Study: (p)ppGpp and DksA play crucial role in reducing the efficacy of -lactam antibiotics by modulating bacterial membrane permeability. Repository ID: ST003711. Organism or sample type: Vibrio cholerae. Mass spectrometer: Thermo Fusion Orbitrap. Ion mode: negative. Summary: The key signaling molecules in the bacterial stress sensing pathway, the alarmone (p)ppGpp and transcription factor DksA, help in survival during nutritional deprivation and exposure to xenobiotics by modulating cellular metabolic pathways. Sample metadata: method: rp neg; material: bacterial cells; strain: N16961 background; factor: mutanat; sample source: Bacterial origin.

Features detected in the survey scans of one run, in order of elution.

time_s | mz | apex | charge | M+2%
97 | 247.885 | 4.0e3 | - | -
97 | 216.870 | 3.8e3 | - | -
97 | 403.879 | 3.5e3 | - | -
97 | 327.877 | 3.4e3 | - | -
97 | 259.878 | 3.1e3 | - | -
97 | 334.880 | 3.1e3 | - | -
99 | 163.941 | 2.5e4 | - | -
99 | 224.921 | 2.3e4 | - | -
99 | 307.856 | 1.6e4 | - | -
99 | 209.919 | 1.4e4 | - | -
99 | 243.062 | 1.2e4 | - | -
99 | 326.904 | 1.1e4 | - | -
99 | 289.886 | 6.7e3 | - | -
99 | 439.889 | 6.3e3 | - | -
99 | 286.908 | 5.6e3 | - | -
99 | 277.152 | 5.6e3 | - | -
99 | 304.870 | 4.1e3 | - | -
99 | 257.919 | 3.7e3 | - | -
99 | 143.884 | 3.2e3 | - | -
100 | 173.926 | 1.2e4 | - | -
100 | 98.956 | 7.9e3 | - | -
100 | 240.903 | 7.0e3 | - | -
100 | 229.937 | 5.9e3 | - | -
100 | 283.913 | 5.8e3 | - | -
100 | 311.852 | 4.7e3 | - | -
100 | 215.887 | 4.4e3 | - | -
100 | 129.867 | 4.1e3 | - | -
100 | 216.872 | 3.9e3 | - | -
100 | 323.029 | 3.6e3 | - | -
100 | 273.121 | 3.4e3 | - | -
100 | 161.913 | 2.7e3 | - | -
102 | 196.023 | 1.9e4 | - | -
102 | 189.871 | 1.6e4 | - | -
102 | 277.968 | 5.7e3 | - | -
102 | 232.935 | 5.6e3 | - | -
102 | 307.896 | 5.5e3 | - | -
102 | 146.931 | 4.9e3 | - | -
102 | 178.949 | 4.8e3 | - | -
102 | 156.895 | 3.8e3 | - | -
102 | 617.226 | 3.8e3 | - | -
102 | 163.040 | 3.6e3 | - | -
102 | 172.958 | 3.4e3 | - | -
102 | 343.906 | 3.3e3 | - | -
102 | 230.874 | 2.6e3 | - | -
104 | 119.947 | 3.2e4 | - | -
104 | 271.006 | 2.8e4 | - | -
104 | 243.099 | 2.7e4 | 1 | -
104 | 228.960 | 2.0e4 | - | -
104 | 258.916 | 1.9e4 | - | -
104 | 178.073 | 1.5e4 | - | -
104 | 136.028 | 1.4e4 | - | -
104 | 347.941 | 1.4e4 | - | -
104 | 279.954 | 1.2e4 | - | -
104 | 181.037 | 1.2e4 | - | -
104 | 323.900 | 1.1e4 | - | -
104 | 192.990 | 9.8e3 | - | -
104 | 260.977 | 9.6e3 | - | -
104 | 210.950 | 8.9e3 | - | -
104 | 213.013 | 8.8e3 | - | -
104 | 287.996 | 8.7e3 | - | -
104 | 142.996 | 8.2e3 | - | -
104 | 171.008 | 6.4e3 | - | -
104 | 175.959 | 6.1e3 | - | -
104 | 391.888 | 4.6e3 | - | -
104 | 292.988 | 4.5e3 | - | -
104 | 250.921 | 4.1e3 | - | -
104 | 244.986 | 3.3e3 | - | -
106 | 275.880 | 3.1e4 | - | -
106 | 335.891 | 2.0e4 | - | -
106 | 90.992 | 1.4e4 | - | -
106 | 92.025 | 1.3e4 | - | -
106 | 325.862 | 1.2e4 | - | -
106 | 146.961 | 1.1e4 | - | -
106 | 208.935 | 9.2e3 | - | -
106 | 325.959 | 8.1e3 | - | -
106 | 269.845 | 8.1e3 | - | -
106 | 272.959 | 7.5e3 | - | -
106 | 324.881 | 5.6e3 | - | -
106 | 369.844 | 5.2e3 | - | -
106 | 231.944 | 4.9e3 | - | -
106 | 437.831 | 4.5e3 | - | -
106 | 359.871 | 3.6e3 | - | -
106 | 420.869 | 2.7e3 | - | -
108 | 102.019 | 2.6e4 | - | -
108 | 150.983 | 2.0e4 | - | -
108 | 207.919 | 1.6e4 | - | -
108 | 224.909 | 7.6e3 | - | -
108 | 269.907 | 4.7e3 | - | -
108 | 85.029 | 3.9e3 | - | -
108 | 301.918 | 3.2e3 | - | -
108 | 346.802 | 2.7e3 | - | -
109 | 179.936 | 2.7e4 | - | -
109 | 209.949 | 1.2e4 | - | -
109 | 117.056 | 1.1e4 | - | -
109 | 256.893 | 1.0e4 | - | -
109 | 217.850 | 5.9e3 | - | -
109 | 350.858 | 5.8e3 | - | -
109 | 74.025 | 4.0e3 | - | -
109 | 90.953 | 3.0e3 | - | -
109 | 192.959 | 3.0e3 | - | -
111 | 98.025 | 8.8e3 | - | -
111 | 220.147 | 8.2e3 | - | -
111 | 152.978 | 8.2e3 | - | -
111 | 288.120 | 7.2e3 | - | -
111 | 196.944 | 6.4e3 | - | -
111 | 327.914 | 6.0e3 | - | -
111 | 148.061 | 5.8e3 | - | -
111 | 147.963 | 5.6e3 | - | -
111 | 396.891 | 5.1e3 | - | -
111 | 231.099 | 5.1e3 | - | -
111 | 370.886 | 4.3e3 | - | -
111 | 511.792 | 4.2e3 | - | -
111 | 433.837 | 4.1e3 | - | -
111 | 165.894 | 4.0e3 | - | -
113 | 199.981 | 2.8e4 | - | -
113 | 305.932 | 1.6e4 | - | -
113 | 277.937 | 9.8e3 | - | -
113 | 275.845 | 9.2e3 | - | -
113 | 277.843 | 9.2e3 | - | -
113 | 250.979 | 7.2e3 | - | -
113 | 207.976 | 6.4e3 | - | -
113 | 237.908 | 5.9e3 | - | -
113 | 161.009 | 5.8e3 | - | -
113 | 163.929 | 5.7e3 | - | -
113 | 146.934 | 5.3e3 | - | -
113 | 367.907 | 4.8e3 | - | -
113 | 329.839 | 4.4e3 | - | -
113 | 163.913 | 4.3e3 | - | -
113 | 209.927 | 4.0e3 | - | -
113 | 327.921 | 3.8e3 | - | -
113 | 248.983 | 3.7e3 | - | -
113 | 443.831 | 2.9e3 | - | -
113 | 620.054 | 2.6e3 | - | -
115 | 299.919 | 1.4e4 | - | -
115 | 172.962 | 1.2e4 | - | -
115 | 195.968 | 1.0e4 | - | -
115 | 133.050 | 9.3e3 | - | -
115 | 443.866 | 8.5e3 | - | -
115 | 197.963 | 7.9e3 | - | -
115 | 287.871 | 4.8e3 | - | -
115 | 225.927 | 4.2e3 | - | -
115 | 170.944 | 3.7e3 | - | -
115 | 208.837 | 3.4e3 | - | -
116 | 237.930 | 1.2e4 | - | -
116 | 208.932 | 8.3e3 | - | -
116 | 159.030 | 6.1e3 | - | -
116 | 90.773 | 5.9e3 | - | -
116 | 91.235 | 5.6e3 | - | -
116 | 333.938 | 5.1e3 | - | -
116 | 117.936 | 4.9e3 | - | -
116 | 403.879 | 4.6e3 | - | -
116 | 330.899 | 4.3e3 | - | -
116 | 155.010 | 4.3e3 | - | -
116 | 460.856 | 3.4e3 | - | -
116 | 201.113 | 3.2e3 | - | -
116 | 179.035 | 2.9e3 | - | -
118 | 554.124 | 1.2e4 | - | -
118 | 91.015 | 1.1e4 | - | -
118 | 238.932 | 6.8e3 | - | -
118 | 394.891 | 6.8e3 | - | -
118 | 327.859 | 4.7e3 | - | -
118 | 363.893 | 4.5e3 | - | -
118 | 149.024 | 4.0e3 | - | -
118 | 128.878 | 3.8e3 | - | -
118 | 384.936 | 3.7e3 | - | -
120 | 125.873 | 2.6e4 | - | -
120 | 371.901 | 2.5e4 | - | -
120 | 242.944 | 2.4e4 | - | -
120 | 226.966 | 9.8e3 | - | -
120 | 310.931 | 9.4e3 | - | -
120 | 175.969 | 8.7e3 | - | -
120 | 136.863 | 8.4e3 | - | -
120 | 320.904 | 8.4e3 | - | -
120 | 662.102 | 8.3e3 | - | -
120 | 295.905 | 7.3e3 | - | -
120 | 265.951 | 6.8e3 | - | -
120 | 492.806 | 6.5e3 | - | -
120 | 378.919 | 6.3e3 | - | -
120 | 343.894 | 5.0e3 | - | -
120 | 410.813 | 4.9e3 | - | -
120 | 194.856 | 4.7e3 | - | -
120 | 172.830 | 4.3e3 | - | -
120 | 387.875 | 3.9e3 | - | -
120 | 306.919 | 3.8e3 | - | -
120 | 274.859 | 3.3e3 | - | -
120 | 566.052 | 3.3e3 | - | -
120 | 189.861 | 3.2e3 | - | -
122 | 180.973 | 3.2e4 | - | -
122 | 191.946 | 2.4e4 | - | -
122 | 248.961 | 2.2e4 | - | -
122 | 398.049 | 1.8e4 | - | -
122 | 205.936 | 1.8e4 | - | -
122 | 353.896 | 1.5e4 | - | -
122 | 215.104 | 1.2e4 | - | -
122 | 292.909 | 9.3e3 | - | -
122 | 325.901 | 7.6e3 | - | -
122 | 160.976 | 6.6e3 | - | -
122 | 158.847 | 4.9e3 | - | -
122 | 111.009 | 4.3e3 | - | -
122 | 186.934 | 4.3e3 | - | -
